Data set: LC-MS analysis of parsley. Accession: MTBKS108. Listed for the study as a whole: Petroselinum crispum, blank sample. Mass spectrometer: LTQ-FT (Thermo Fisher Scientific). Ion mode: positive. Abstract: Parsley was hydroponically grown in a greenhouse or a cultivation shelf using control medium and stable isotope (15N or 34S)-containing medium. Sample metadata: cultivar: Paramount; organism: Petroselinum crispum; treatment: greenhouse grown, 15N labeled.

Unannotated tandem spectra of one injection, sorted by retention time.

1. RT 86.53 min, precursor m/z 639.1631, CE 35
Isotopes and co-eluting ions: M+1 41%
mass/charge|I
621.3939|999
579.5599|150
467.3550|135
565.3550|119
368.6888|109
371.3009|104
554.1105|100
475.0780|95
497.2745|92
309.2894|87

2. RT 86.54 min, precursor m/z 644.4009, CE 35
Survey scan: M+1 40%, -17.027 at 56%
mass/charge|I
447.4203|999
591.2773|461
465.3486|257
429.4133|167
215.1217|148
307.2701|131
626.8251|126
626.1237|87
609.2352|55
410.6675|39

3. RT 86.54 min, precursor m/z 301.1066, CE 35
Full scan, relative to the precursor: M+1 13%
mass/charge|I
235.0473|999
234.1153|392
232.9868|55
285.2606|55
145.1106|43

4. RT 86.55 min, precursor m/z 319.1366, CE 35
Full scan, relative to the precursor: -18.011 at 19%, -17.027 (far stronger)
mass/charge|I
301.2208|999
261.1697|297
283.0593|260
291.0995|206
273.1677|186
304.0611|151
231.1595|146
201.9631|117
215.1087|99
282.1612|89

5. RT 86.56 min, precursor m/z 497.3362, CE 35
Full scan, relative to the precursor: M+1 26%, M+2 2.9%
mass/charge|I
480.3135|999
184.9716|272
186.0820|74

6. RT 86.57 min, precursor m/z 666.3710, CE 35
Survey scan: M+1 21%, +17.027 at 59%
mass/charge|I
237.0819|999
220.9561|969
265.0293|519
249.2442|499
280.9062|337
352.7227|217
292.9355|196
648.6401|183
366.9203|158
207.2158|147

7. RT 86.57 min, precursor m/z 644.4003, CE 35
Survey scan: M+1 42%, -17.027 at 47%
mass/charge|I
447.4117|999
591.3775|420
429.3244|198
465.3321|174
307.2070|131
493.4186|64
215.1828|63
573.2140|48
609.5250|40
608.8193|37

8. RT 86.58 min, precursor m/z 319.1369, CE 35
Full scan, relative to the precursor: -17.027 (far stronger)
mass/charge|I
301.1588|999
261.1727|276
277.2205|140
233.0183|110
151.1279|108
205.0987|108
227.2018|108
273.2142|106
197.2148|104
245.1118|104

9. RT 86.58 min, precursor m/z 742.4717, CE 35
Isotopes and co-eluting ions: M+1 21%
mass/charge|I
673.8088|999
628.0410|426
492.2336|343
706.5228|303
580.7398|296
579.8950|280
605.4336|268
570.5678|242
489.3715|234
695.4425|230

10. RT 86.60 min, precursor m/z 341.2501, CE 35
mass/charge|I
323.2327|999
247.2631|74
181.1047|69
135.0838|41
121.0359|39
243.1700|38
305.2535|37
173.0603|30
299.3380|29
295.2838|27

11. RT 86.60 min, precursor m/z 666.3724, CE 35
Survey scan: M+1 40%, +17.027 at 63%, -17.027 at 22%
mass/charge|I
264.9687|999
237.0868|963
220.9578|726
648.4300|274
308.8364|258
280.9649|252
207.0828|213
249.0144|194
540.2590|128
417.3885|102

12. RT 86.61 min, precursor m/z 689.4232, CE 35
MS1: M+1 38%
mass/charge|I
527.3882|999
671.5969|288
653.5334|130
561.3499|105
631.4919|74
525.4048|73
503.4621|65
652.8232|51
539.8016|45
431.4163|43

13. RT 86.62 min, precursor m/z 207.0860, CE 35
mass/charge|I
176.0479|999
151.0632|275
189.0566|207
177.0255|177
192.0523|165
175.0578|163
179.0634|110
133.0690|108
146.9209|80
145.0335|62

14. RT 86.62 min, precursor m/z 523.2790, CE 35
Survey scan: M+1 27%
mass/charge|I
338.3326|999
337.4199|263
506.0909|178

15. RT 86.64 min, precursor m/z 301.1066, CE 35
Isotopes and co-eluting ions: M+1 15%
mass/charge|I
233.0149|999

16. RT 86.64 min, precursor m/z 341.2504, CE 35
mass/charge|I
323.2318|999
180.9396|89
247.1990|72
305.1790|51
157.0129|45
149.0897|37
121.0814|37
134.9481|31
313.2190|31
295.3262|30

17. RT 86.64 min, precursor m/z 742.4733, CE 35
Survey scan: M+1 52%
mass/charge|I
673.9850|999
706.5534|996
627.9008|882
497.2626|805
442.0318|759
575.2584|683
723.5622|591
578.3379|561
310.0598|522
252.0659|516

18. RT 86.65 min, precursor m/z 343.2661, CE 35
mass/charge|I
325.3382|999
324.7375|225
221.1880|113
307.2276|87
163.0570|51
263.1743|42
191.1079|36
297.3200|32
145.1012|32
286.2505|29

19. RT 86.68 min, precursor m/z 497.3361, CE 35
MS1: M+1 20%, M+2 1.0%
mass/charge|I
481.4659|999
185.0645|237
186.0262|86
480.7921|67
187.0241|66
479.4217|41

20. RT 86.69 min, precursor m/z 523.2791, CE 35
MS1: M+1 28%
mass/charge|I
338.3316|999
506.2836|238
337.3822|165
309.2090|23
515.1719|22
336.6551|22
479.5290|22
154.9173|21

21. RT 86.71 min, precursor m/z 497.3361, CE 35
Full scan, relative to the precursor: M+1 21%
mass/charge|I
481.3911|999
185.0448|221
186.0967|83
187.0556|56
479.4654|42

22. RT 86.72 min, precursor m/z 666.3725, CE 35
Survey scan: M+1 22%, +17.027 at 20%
mass/charge|I
238.0727|999
265.0716|800
649.3904|625
266.0343|608
221.8846|564
287.1321|516
221.0599|477
237.1642|476
535.0274|331
479.3305|312

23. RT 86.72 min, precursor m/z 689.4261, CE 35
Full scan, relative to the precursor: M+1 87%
mass/charge|I
527.4191|999
671.4736|221
653.3833|123
635.5148|100
509.4192|77
629.2864|66
617.2401|65
525.5035|60
453.2996|54
631.4050|54

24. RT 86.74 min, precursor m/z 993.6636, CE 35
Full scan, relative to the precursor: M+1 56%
mass/charge|I
497.3872|999
479.3894|318
601.1846|70
511.4499|53
498.4899|23
478.7059|21

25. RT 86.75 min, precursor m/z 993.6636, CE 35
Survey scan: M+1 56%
mass/charge|I
498.3475|999
497.3405|677
479.4363|549
480.4120|278
512.4984|97
934.6270|72
976.2759|55
602.3287|48
976.8901|35
601.2219|35

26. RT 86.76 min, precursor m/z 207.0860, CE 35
mass/charge|I
176.0862|999
151.0861|485
189.0188|445
175.1570|219
177.1154|214
132.9524|194
191.9827|194
179.0499|124
145.0439|123
128.9180|123

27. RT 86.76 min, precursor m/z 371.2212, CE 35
mass/charge|I
353.1953|999
355.0346|150
323.9428|121
354.2050|120
177.0921|115
297.0825|105
340.0241|83
325.3470|79
132.9950|79
309.0999|72

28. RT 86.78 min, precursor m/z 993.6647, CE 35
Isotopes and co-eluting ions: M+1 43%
mass/charge|I
497.2818|999
479.3242|330
601.2802|78
511.3687|42
498.2005|22

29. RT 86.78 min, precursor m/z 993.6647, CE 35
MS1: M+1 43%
mass/charge|I
497.3744|999
498.3687|856
479.4229|408
480.5295|257
601.1498|100
512.3132|87
602.1892|47
419.1238|29
790.3854|22

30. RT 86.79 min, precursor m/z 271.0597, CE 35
mass/charge|I
203.1085|999
253.1598|981
153.0754|795
225.0468|518
229.1371|442
243.1690|301
252.1535|243
215.1655|140
256.1711|115
217.2064|111

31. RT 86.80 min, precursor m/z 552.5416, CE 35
mass/charge|I
534.0180|999
535.3255|854
379.1688|313
496.3693|305
517.1481|287
307.9645|278
523.4736|276
309.2965|262
286.3109|219
493.1500|186

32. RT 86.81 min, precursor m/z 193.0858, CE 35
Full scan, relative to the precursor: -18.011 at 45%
mass/charge|I
160.9407|999
163.0218|48
165.0543|42
132.9583|22

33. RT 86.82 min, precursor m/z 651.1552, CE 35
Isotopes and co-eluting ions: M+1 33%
mass/charge|I
272.0600|999
271.0444|992
520.1568|959
519.0764|274
633.4185|136
634.4503|107
434.0039|105
433.3322|105
476.2633|88
591.4957|64

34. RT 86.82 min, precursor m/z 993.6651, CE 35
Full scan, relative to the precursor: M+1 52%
mass/charge|I
498.4220|999
499.4778|705
497.4459|657
480.4395|324
512.3007|215
481.4583|196
479.3557|186
601.6466|126
602.4597|106
603.3411|88

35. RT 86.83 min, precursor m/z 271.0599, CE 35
mass/charge|I
202.9753|999
253.1912|436
153.0029|404
242.8568|137
229.1089|119
225.1617|91
211.0919|73
215.1565|69
226.8564|65
163.0201|63

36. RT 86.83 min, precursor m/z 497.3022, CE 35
mass/charge|I
479.3372|999
185.0619|296

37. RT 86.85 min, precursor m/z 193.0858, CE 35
mass/charge|I
160.9497|999
162.9849|26
165.0047|25

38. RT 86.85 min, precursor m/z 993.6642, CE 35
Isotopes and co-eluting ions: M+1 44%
mass/charge|I
498.3541|999
499.4512|746
497.3890|611
480.4150|499
481.4583|259
479.3129|212
603.3582|63
601.4325|54
602.5352|49
863.3591|38

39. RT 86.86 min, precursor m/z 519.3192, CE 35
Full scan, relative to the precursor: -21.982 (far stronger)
mass/charge|I
459.3382|999
271.0815|247
451.2175|121
432.9705|86
501.4358|82
431.1377|51
361.2550|32
475.5159|31
385.1362|21

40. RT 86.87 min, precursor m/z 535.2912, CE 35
mass/charge|I
475.1694|999
517.4186|211
477.4557|103
516.4999|90
387.0452|83
255.2831|81
419.2704|52
365.4133|52
434.8270|48
473.3779|48

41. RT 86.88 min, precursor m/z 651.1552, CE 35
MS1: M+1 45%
mass/charge|I
271.0945|999
519.1311|623
432.9803|75
565.1152|69
403.1976|29
633.3795|28
475.1317|20

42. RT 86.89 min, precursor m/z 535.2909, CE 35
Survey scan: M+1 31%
mass/charge|I
475.2982|999
477.1940|154
517.5450|139
516.8571|112
449.2198|96
355.1257|89
403.1044|89
347.2772|71
447.6852|67
353.2803|53

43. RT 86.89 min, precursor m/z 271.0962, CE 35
mass/charge|I
202.9828|999
253.1467|84
153.0290|55
243.0995|30
229.0455|20

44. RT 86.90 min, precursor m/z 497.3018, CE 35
mass/charge|I
479.4173|999
184.9687|322

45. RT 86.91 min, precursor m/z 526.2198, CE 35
mass/charge|I
479.3553|999
480.3375|335
517.0143|328
497.3210|311
508.5404|248
507.6710|219
498.3031|169
396.8116|137
340.3317|122
509.4362|116

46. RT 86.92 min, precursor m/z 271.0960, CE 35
mass/charge|I
203.0313|999
252.9238|53
152.9213|28

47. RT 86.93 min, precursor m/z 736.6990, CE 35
mass/charge|I
718.6023|999
719.4603|844
575.1418|756
464.1257|480
261.1998|445
678.6064|436
691.3571|404
454.9431|352
425.3206|322
552.4063|319

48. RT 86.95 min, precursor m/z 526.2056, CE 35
mass/charge|I
479.4775|999
480.5264|347
498.2798|308
508.4603|279
497.3911|276
338.3671|204
516.9239|161
485.0319|142
250.2987|139
481.4151|131

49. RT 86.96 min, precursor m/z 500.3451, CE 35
mass/charge|I
482.4413|999
185.0845|182
481.7061|121
187.0740|110
186.1064|97
480.4850|73
454.0149|34
451.2195|27
188.1006|23
464.3099|21

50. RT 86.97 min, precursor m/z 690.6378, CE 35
mass/charge|I
528.4818|999
654.4406|479
672.4467|463
527.4517|370
630.5159|300
655.3089|243
632.6243|214
645.5458|165
671.7352|124
497.6625|121

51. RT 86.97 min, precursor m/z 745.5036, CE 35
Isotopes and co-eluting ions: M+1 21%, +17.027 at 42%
mass/charge|I
698.8548|999
516.9869|868
728.0934|763
663.8414|755
453.3101|679
655.3618|677
727.2662|664
375.2731|653
615.2953|572
543.2700|560

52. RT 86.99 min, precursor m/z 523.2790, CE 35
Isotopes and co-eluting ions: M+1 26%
mass/charge|I
337.3489|999
505.1060|200

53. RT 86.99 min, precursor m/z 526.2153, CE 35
mass/charge|I
479.4835|999
497.4290|790
509.1923|515
498.4203|332
480.4820|322
517.4246|289
423.2468|173
291.1627|163
327.3647|148
397.8905|143

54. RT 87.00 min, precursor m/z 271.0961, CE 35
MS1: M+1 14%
mass/charge|I
204.0316|999
203.0163|400
254.2534|22
230.8634|22

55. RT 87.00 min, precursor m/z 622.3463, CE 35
mass/charge|I
265.0189|999
237.1004|814
220.9220|634
309.0414|341
514.9521|266
177.0150|217
281.0014|211
352.9807|121
209.1384|116
325.0154|110

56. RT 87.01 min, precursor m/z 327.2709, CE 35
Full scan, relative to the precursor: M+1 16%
mass/charge|I
311.1459|999
282.9997|229
252.9434|194
255.0403|138
251.0860|100
165.1060|97
174.8315|75
179.0950|64
312.2071|64
191.1497|59

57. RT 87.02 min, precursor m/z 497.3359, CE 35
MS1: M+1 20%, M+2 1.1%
mass/charge|I
479.3039|999
184.9630|324

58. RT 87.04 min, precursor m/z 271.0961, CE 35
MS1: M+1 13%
mass/charge|I
204.0159|999
203.0675|597
254.0512|29

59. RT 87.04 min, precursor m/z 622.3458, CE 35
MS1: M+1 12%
mass/charge|I
265.0395|999
237.1104|891
220.9951|534
309.0130|508
280.9561|328
514.8184|324
177.1015|280
248.9293|279
206.9834|225
604.4534|176

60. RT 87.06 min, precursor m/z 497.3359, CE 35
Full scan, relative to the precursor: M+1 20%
mass/charge|I
479.3505|999
185.0233|336

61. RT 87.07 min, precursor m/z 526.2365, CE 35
mass/charge|I
479.4994|999
508.8287|825
480.4675|696
497.4174|545
508.0204|397
499.4996|332
315.3317|278
327.1229|253
345.3243|240
392.1855|203

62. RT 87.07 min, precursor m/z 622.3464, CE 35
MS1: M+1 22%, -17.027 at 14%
mass/charge|I
265.0933|999
238.0430|859
221.0327|751
237.1521|745
266.0029|708
221.8754|669
516.1221|555
515.1353|382
281.1400|346
282.0665|338

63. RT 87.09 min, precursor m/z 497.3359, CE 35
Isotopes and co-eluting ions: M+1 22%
mass/charge|I
480.3049|999
185.0012|268
186.0952|70

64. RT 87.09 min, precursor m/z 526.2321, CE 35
mass/charge|I
479.3312|999
497.3792|996
498.4883|608
480.3170|604
509.3301|590
508.4097|374
517.3380|362
507.5598|330
496.2606|320
499.4837|320

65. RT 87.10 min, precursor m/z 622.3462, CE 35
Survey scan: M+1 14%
mass/charge|I
238.1510|999
237.1922|874
265.2824|753
221.9552|523
605.3237|489
266.0984|403
308.8719|385
177.1308|315
177.9909|267
514.1028|230

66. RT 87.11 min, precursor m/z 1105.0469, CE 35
mass/charge|I
699.3630|999
612.3954|947
567.2898|628
919.3604|522
827.6110|519
956.5103|495
732.7344|480
1069.9817|361
784.2811|308

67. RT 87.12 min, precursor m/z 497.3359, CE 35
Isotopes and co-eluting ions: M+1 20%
mass/charge|I
480.4074|999
185.0178|303
479.5869|128
186.0938|90

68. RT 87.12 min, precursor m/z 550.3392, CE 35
mass/charge|I
532.4432|999
533.4496|970
531.5914|876
302.0876|845
487.0854|679
336.1466|617
489.1815|581
534.4788|560
469.1160|542
379.3300|497

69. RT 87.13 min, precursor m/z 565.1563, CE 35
mass/charge|I
271.0560|999
433.1327|451
547.1456|97
546.2756|94
505.0705|54
403.2454|53
477.3062|30
529.2744|28
313.7228|25
507.2616|24

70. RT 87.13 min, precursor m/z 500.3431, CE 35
mass/charge|I
482.3502|999
185.0639|126
186.0876|118
187.1077|71
480.4681|70
483.2778|39
437.3081|33
465.4624|29
464.2253|25
301.3535|21

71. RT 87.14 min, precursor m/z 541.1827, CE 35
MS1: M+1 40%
mass/charge|I
480.8717|999
523.1378|867
341.1212|468
352.2336|410
353.2110|367
343.3088|298
251.2844|275
409.4454|272
513.0286|212
313.2919|198

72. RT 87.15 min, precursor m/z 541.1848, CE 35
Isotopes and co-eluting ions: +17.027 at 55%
mass/charge|I
522.6528|999
523.4019|582
486.3521|551
393.2171|411
311.2399|337
383.3970|324
405.4741|321
242.9976|311
481.0527|302
291.0010|290

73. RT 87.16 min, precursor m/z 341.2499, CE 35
mass/charge|I
323.2147|999
181.1028|99
305.1671|62
247.2493|58
299.2327|46
245.2496|40
259.2639|39
173.1715|26
109.0640|24
169.0196|22

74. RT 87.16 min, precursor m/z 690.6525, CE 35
mass/charge|I
528.5744|999
654.6616|602
672.4442|595
630.3182|531
645.9914|417
637.2980|371
632.3734|327
527.3896|306
599.3182|295
644.4382|274

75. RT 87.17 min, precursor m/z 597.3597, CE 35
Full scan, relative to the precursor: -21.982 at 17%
mass/charge|I
579.2612|999
551.2884|923
462.2399|911
529.3078|779
327.2721|743
539.6592|462
537.4186|455
337.2414|264
409.3174|243
309.2435|231

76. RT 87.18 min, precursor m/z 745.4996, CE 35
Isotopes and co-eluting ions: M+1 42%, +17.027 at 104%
mass/charge|I
727.5104|999
726.8936|533
431.2936|343
615.7958|343
681.5999|287
471.2361|238
699.0185|228
701.2686|207
365.4253|199
721.9221|199

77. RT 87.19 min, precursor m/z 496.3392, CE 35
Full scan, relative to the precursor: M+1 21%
mass/charge|I
478.4899|999
184.1054|680
437.9987|40
405.2905|31
249.2664|23

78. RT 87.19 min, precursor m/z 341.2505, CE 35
mass/charge|I
323.1933|999
181.1125|105
247.2309|72
172.9751|52
305.2114|50
245.2494|39
121.0087|37
182.9851|37
135.0099|34
313.3239|33

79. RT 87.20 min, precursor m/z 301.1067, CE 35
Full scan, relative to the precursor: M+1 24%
mass/charge|I
233.0365|999
286.1965|131
283.1695|21
269.1856|21

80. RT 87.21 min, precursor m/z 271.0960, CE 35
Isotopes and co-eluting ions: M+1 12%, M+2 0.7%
mass/charge|I
205.0066|999
204.0401|475
203.1393|92
255.0115|32

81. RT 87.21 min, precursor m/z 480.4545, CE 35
mass/charge|I
462.3871|999
420.3383|838
421.2674|600
463.3455|556
393.3315|199
297.1755|192
434.6655|191
435.3445|169
334.8633|162
278.3279|144

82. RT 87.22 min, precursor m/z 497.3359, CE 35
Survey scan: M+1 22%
mass/charge|I
481.2882|999
185.0189|213
186.0306|90
187.0336|60
479.5609|39

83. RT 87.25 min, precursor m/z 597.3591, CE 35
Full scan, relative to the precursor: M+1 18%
mass/charge|I
462.0521|999
327.2674|256
551.2934|144
309.2181|119
537.4550|99
523.3234|87
460.2300|86
466.9882|85
579.3391|79
580.5247|74

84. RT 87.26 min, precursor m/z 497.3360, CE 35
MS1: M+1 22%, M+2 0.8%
mass/charge|I
481.3900|999
185.0787|213
185.9978|87
187.1107|70
479.5143|28

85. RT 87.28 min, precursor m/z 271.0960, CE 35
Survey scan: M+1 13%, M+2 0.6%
mass/charge|I
205.0150|999
204.1337|545
203.0284|106

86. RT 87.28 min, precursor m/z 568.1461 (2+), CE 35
mass/charge|I
432.7970|999
398.8204|503
533.7435|463
330.9240|347
796.9202|325
364.9904|238
202.9874|231
795.9232|203
270.9462|156
364.3549|81

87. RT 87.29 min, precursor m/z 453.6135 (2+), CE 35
mass/charge|I
411.9824|999
435.3109|346
393.1147|132
395.4272|92
429.8200|91
432.4107|88
365.0868|72
369.1653|60
253.0783|48
379.2088|48

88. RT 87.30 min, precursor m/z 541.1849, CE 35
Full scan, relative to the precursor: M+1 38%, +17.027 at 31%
mass/charge|I
523.4775|999
525.1780|655
373.4071|577
524.3464|511
481.5119|509
323.2754|397
482.4896|385
375.4130|368
480.7078|358
507.3406|347

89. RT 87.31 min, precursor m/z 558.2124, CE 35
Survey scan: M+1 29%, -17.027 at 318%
mass/charge|I
539.4188|999
540.4211|627
422.9742|526
497.1592|289
541.1962|276
191.0003|243
523.5164|218
313.2222|215
383.4226|183
398.8296|177

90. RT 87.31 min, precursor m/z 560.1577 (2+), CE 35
mass/charge|I
525.9968|999
491.9539|337
391.1202|274
424.9306|263
526.6129|191
323.1115|152
356.9477|125
781.0328|84
399.4003|70
203.0511|62

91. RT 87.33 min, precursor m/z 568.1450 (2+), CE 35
mass/charge|I
432.7723|999
533.6427|599
398.8648|567
364.8188|387
796.9627|373
330.9109|349
795.9135|289
203.0742|255
270.9972|124
729.0858|80

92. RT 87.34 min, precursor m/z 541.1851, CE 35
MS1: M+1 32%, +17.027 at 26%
mass/charge|I
524.4285|999
523.2786|736
483.2795|231
270.9859|229
325.2775|205
293.1432|196
397.2739|190
505.6701|188
525.3167|180
511.3354|175

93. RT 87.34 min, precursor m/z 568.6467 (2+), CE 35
mass/charge|I
432.8830|999
398.8328|617
796.8618|401
364.9175|393
534.0668|326
330.9733|299
433.5607|247
203.0849|205
533.4236|199
399.4988|176

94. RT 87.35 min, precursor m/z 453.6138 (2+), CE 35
mass/charge|I
412.0769|999
435.2548|133
429.3443|84
393.1861|49
395.2268|43
365.1216|43
378.9829|39
423.4050|38
636.8983|37
279.1489|33

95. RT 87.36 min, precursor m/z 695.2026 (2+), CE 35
mass/charge|I
559.9416|999
525.9267|77
676.2902|23
635.2537|21

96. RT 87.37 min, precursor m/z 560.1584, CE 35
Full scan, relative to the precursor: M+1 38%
mass/charge|I
525.9432|999
391.0734|266
491.9522|251
424.9887|212
526.5690|178
356.9730|131
323.0591|116
492.5676|68
203.0726|53
458.0338|47

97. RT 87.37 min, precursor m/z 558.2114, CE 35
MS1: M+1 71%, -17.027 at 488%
mass/charge|I
539.3839|999
540.4880|462
483.3727|285
541.2217|172
423.3441|145
525.8025|128
507.2001|124
468.3888|121
294.9821|115
288.1318|111

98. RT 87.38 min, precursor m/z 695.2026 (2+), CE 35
mass/charge|I
560.0298|999
560.7081|61
526.0294|23

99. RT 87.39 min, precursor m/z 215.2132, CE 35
mass/charge|I
145.0586|999
88.9334|140
159.1304|76
173.0924|66
103.0549|33
70.9886|24

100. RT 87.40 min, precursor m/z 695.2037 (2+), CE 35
mass/charge|I
560.0811|999
525.8484|54
676.9409|32
